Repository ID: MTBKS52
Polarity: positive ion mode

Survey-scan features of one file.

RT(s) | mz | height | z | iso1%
1056 | 526.533 | 3.4e1 | - | -
1056 | 186.153 | 3.1e1 | - | -
1056 | 644.906 | 1.9e1 | - | -
1056 | 667.695 | 1.6e1 | - | -
1057 | 590.573 | 4.5e1 | 1 | 46
1057 | 229.145 | 3.5e1 | - | -
1057 | 579.556 | 2.9e1 | - | -
1057 | 773.798 | 2.4e1 | - | -
1057 | 570.599 | 2.1e1 | - | -
1057 | 471.327 | 1.6e1 | - | -
1057 | 684.629 | 1.5e1 | - | -
1057 | 656.617 | 2.3e1 | - | -
1057 | 561.517 | 1.5e1 | - | -
1058 | 215.129 | 2.6e1 | - | -
1058 | 574.544 | 2.4e1 | - | -
1058 | 603.570 | 2.3e1 | - | -
1058 | 722.429 | 1.7e1 | - | -
1058 | 1210.718 | 2.8e1 | - | -
1058 | 462.853 | 2.7e1 | - | -
1058 | 841.812 | 2.6e1 | - | -
1058 | 649.646 | 2.6e1 | - | -
1058 | 773.824 | 2.2e1 | - | -
1058 | 848.883 | 2.0e1 | - | -
1058 | 431.925 | 1.9e1 | - | -
1058 | 592.821 | 1.8e1 | - | -
1059 | 1246.782 | 4.8e1 | - | -
1059 | 1142.749 | 3.8e1 | - | -
1059 | 689.685 | 1.6e1 | - | -
1059 | 610.630 | 4.1e1 | - | -
1059 | 1285.766 | 3.2e1 | - | -
1059 | 1216.759 | 2.5e1 | - | -
1059 | 546.491 | 2.2e1 | - | -
1059 | 558.495 | 1.7e1 | - | -
1059 | 639.678 | 1.6e1 | - | -
1059 | 557.466 | 1.3e1 | - | -
1060 | 1222.757 | 3.5e1 | - | -
1060 | 652.677 | 3.5e1 | - | -
1060 | 1382.748 | 3.5e1 | - | -
1060 | 560.517 | 2.2e1 | - | -
1060 | 670.628 | 2.0e1 | - | -
1060 | 1181.753 | 1.7e1 | - | -
1060 | 1242.678 | 1.7e1 | - | -
1060 | 427.311 | 1.5e1 | - | -
1060 | 780.902 | 1.5e1 | - | -
1060 | 644.610 | 4.1e1 | - | -
1060 | 1314.759 | 4.1e1 | - | -
1060 | 1210.751 | 3.5e1 | - | -
1060 | 1421.787 | 3.2e1 | - | -
1060 | 637.658 | 2.9e1 | - | -
1060 | 909.801 | 2.6e1 | - | -
1060 | 579.572 | 2.6e1 | - | -
1060 | 1058.770 | 2.3e1 | - | -
1060 | 1188.810 | 2.2e1 | - | -
1060 | 598.844 | 2.0e1 | - | -
1060 | 1247.757 | 1.9e1 | - | -
1061 | 1006.750 | 4.7e1 | - | -
1061 | 650.666 | 3.9e1 | - | -
1061 | 1278.711 | 3.5e1 | - | -
1061 | 1149.800 | 3.3e1 | - | -
1061 | 520.483 | 2.5e1 | - | -
1061 | 533.471 | 2.2e1 | - | -
1061 | 577.551 | 2.1e1 | - | -
1061 | 338.347 | 1.9e1 | - | -
1061 | 1058.800 | 1.8e1 | - | -
1061 | 804.804 | 1.7e1 | - | -
1061 | 1221.751 | 3.3e1 | - | -
1061 | 1518.743 | 2.3e1 | - | -
1061 | 954.766 | 1.9e1 | - | -
1062 | 1013.838 | 4.6e1 | - | -
1062 | 1074.755 | 3.9e1 | - | -
1062 | 1081.817 | 3.9e1 | - | -
1062 | 1346.694 | 3.3e1 | - | -
1062 | 940.818 | 2.6e1 | - | -
1062 | 588.543 | 2.6e1 | - | -
1062 | 977.808 | 2.4e1 | - | -
1062 | 611.640 | 1.9e1 | - | -
1062 | 1330.743 | 1.9e1 | - | -
1062 | 573.515 | 1.6e1 | - | -
1062 | 607.605 | 3.9e1 | - | -
1062 | 630.599 | 3.8e1 | - | -
1062 | 446.886 | 2.7e1 | - | -
1062 | 1482.673 | 2.5e1 | - | -
1062 | 735.793 | 2.0e1 | - | -
1062 | 716.700 | 1.9e1 | - | -
1062 | 1315.741 | 1.8e1 | - | -
1062 | 591.574 | 1.8e1 | - | -
1063 | 1006.770 | 4.6e1 | - | -
1063 | 562.531 | 4.1e1 | - | -
1063 | 583.600 | 2.7e1 | - | -
1063 | 1654.700 | 1.8e1 | - | -
1063 | 574.531 | 3.8e1 | - | -
1063 | 623.640 | 3.5e1 | - | -
1063 | 584.614 | 2.8e1 | - | -
1063 | 635.878 | 2.5e1 | - | -
1063 | 582.868 | 2.0e1 | - | -
1063 | 512.521 | 2.0e1 | - | -
1063 | 1126.778 | 2.0e1 | - | -
1063 | 615.577 | 1.7e1 | - | -
1063 | 673.669 | 1.5e1 | - | -
1064 | 630.608 | 3.4e1 | - | -
1064 | 637.646 | 3.1e1 | - | -
1064 | 688.682 | 2.9e1 | 1 | 59
1064 | 605.589 | 2.8e1 | - | -
1064 | 215.127 | 2.3e1 | - | -
1064 | 839.856 | 2.3e1 | - | -
1064 | 645.613 | 2.3e1 | - | -
1064 | 684.655 | 2.2e1 | - | -
1064 | 462.857 | 1.7e1 | - | -
1064 | 808.822 | 1.3e1 | - | -
1064 | 664.680 | 4.8e1 | - | -
1064 | 1278.731 | 4.1e1 | - | -
1064 | 822.508 | 4.1e1 | - | -
1064 | 674.663 | 3.6e1 | - | -
1064 | 677.686 | 2.3e1 | - | -
1064 | 909.787 | 2.1e1 | - | -
1064 | 1111.801 | 2.0e1 | - | -
1064 | 569.584 | 1.9e1 | - | -
1064 | 197.981 | 1.7e1 | - | -
1064 | 518.484 | 1.4e1 | - | -
1064 | 571.492 | 1.4e1 | - | -
1064 | 1164.285 | 1.2e1 | - | -
1065 | 560.523 | 3.1e1 | - | -
1065 | 841.792 | 2.4e1 | - | -
1065 | 922.818 | 2.3e1 | - | -
1065 | 877.843 | 4.5e1 | - | -
1065 | 562.541 | 4.5e1 | - | -
1065 | 676.672 | 4.3e1 | - | -
1065 | 530.849 | 2.9e1 | - | -
1065 | 663.671 | 2.9e1 | - | -
1065 | 242.927 | 2.5e1 | - | -
1065 | 614.561 | 2.4e1 | - | -
1065 | 1382.743 | 2.2e1 | - | -
1065 | 506.469 | 2.0e1 | - | -
1065 | 556.573 | 2.0e1 | - | -
1065 | 217.105 | 1.8e1 | - | -
1065 | 514.876 | 1.7e1 | - | -
1066 | 635.632 | 3.9e1 | - | -
1066 | 229.143 | 3.2e1 | - | -
1066 | 522.500 | 3.2e1 | - | -
1066 | 623.631 | 3.2e1 | - | -
1066 | 510.504 | 3.2e1 | - | -
1066 | 520.490 | 2.9e1 | - | -
1066 | 692.708 | 2.7e1 | - | -
1066 | 589.539 | 2.4e1 | - | -
1066 | 698.661 | 1.9e1 | - | -
1066 | 508.938 | 1.5e1 | - | -
1066 | 602.572 | 4.2e1 | - | -
1066 | 574.539 | 3.4e1 | - | -
1066 | 413.269 | 3.3e1 | - | -
1066 | 553.552 | 2.9e1 | - | -
1066 | 1382.743 | 2.2e1 | - | -
1066 | 706.717 | 2.1e1 | - | -
1066 | 631.601 | 1.7e1 | - | -
1067 | 648.652 | 4.9e1 | 1 | 62
1067 | 524.519 | 3.6e1 | - | -
1067 | 536.518 | 3.6e1 | - | -
1067 | 588.557 | 3.2e1 | - | -
1067 | 642.599 | 2.4e1 | - | -
1067 | 539.544 | 1.7e1 | - | -
1068 | 548.519 | 4.1e1 | - | -
1068 | 441.303 | 3.6e1 | - | -
1069 | 117.962 | 4.4e1 | - | -
1069 | 566.716 | 3.0e1 | - | -
1070 | 137.969 | 4.8e1 | - | -
1070 | 391.794 | 3.9e1 | - | -
1070 | 124.960 | 2.9e1 | - | -
1070 | 155.971 | 2.4e1 | - | -
1071 | 370.833 | 4.2e1 | - | -
1071 | 159.968 | 4.2e1 | - | -
1071 | 145.931 | 3.3e1 | - | -
1071 | 520.721 | 3.2e1 | - | -
1071 | 139.469 | 1.6e1 | - | -
1071 | 262.866 | 3.8e1 | - | -
1072 | 429.739 | 2.3e1 | - | -
1073 | 217.863 | 3.1e1 | - | -
1073 | 459.737 | 1.4e1 | - | -
1073 | 174.960 | 4.1e1 | - | -
1073 | 314.822 | 2.9e1 | - | -
1073 | 546.653 | 2.9e1 | - | -
1073 | 513.668 | 2.2e1 | - | -
1073 | 166.990 | 2.0e1 | - | -
1073 | 255.912 | 1.8e1 | - | -
1074 | 174.958 | 4.2e1 | - | -
1074 | 214.896 | 2.9e1 | - | -
1074 | 212.887 | 2.0e1 | - | -
1074 | 677.568 | 9.1e0 | - | -
1074 | 199.984 | 3.6e1 | - | -
1074 | 153.956 | 2.6e1 | - | -
1074 | 362.786 | 1.6e1 | - | -
1074 | 187.968 | 1.4e1 | - | -
1075 | 163.989 | 2.2e1 | - | -
1075 | 196.001 | 1.3e1 | - | -
1075 | 110.521 | 3.0e1 | - | -
1075 | 363.788 | 2.5e1 | - | -
1075 | 260.879 | 2.2e1 | - | -
1075 | 117.935 | 2.2e1 | - | -
1075 | 176.974 | 1.3e1 | - | -
1076 | 408.786 | 3.7e1 | - | -
1076 | 494.811 | 2.4e1 | - | -
1076 | 375.799 | 1.6e1 | - | -
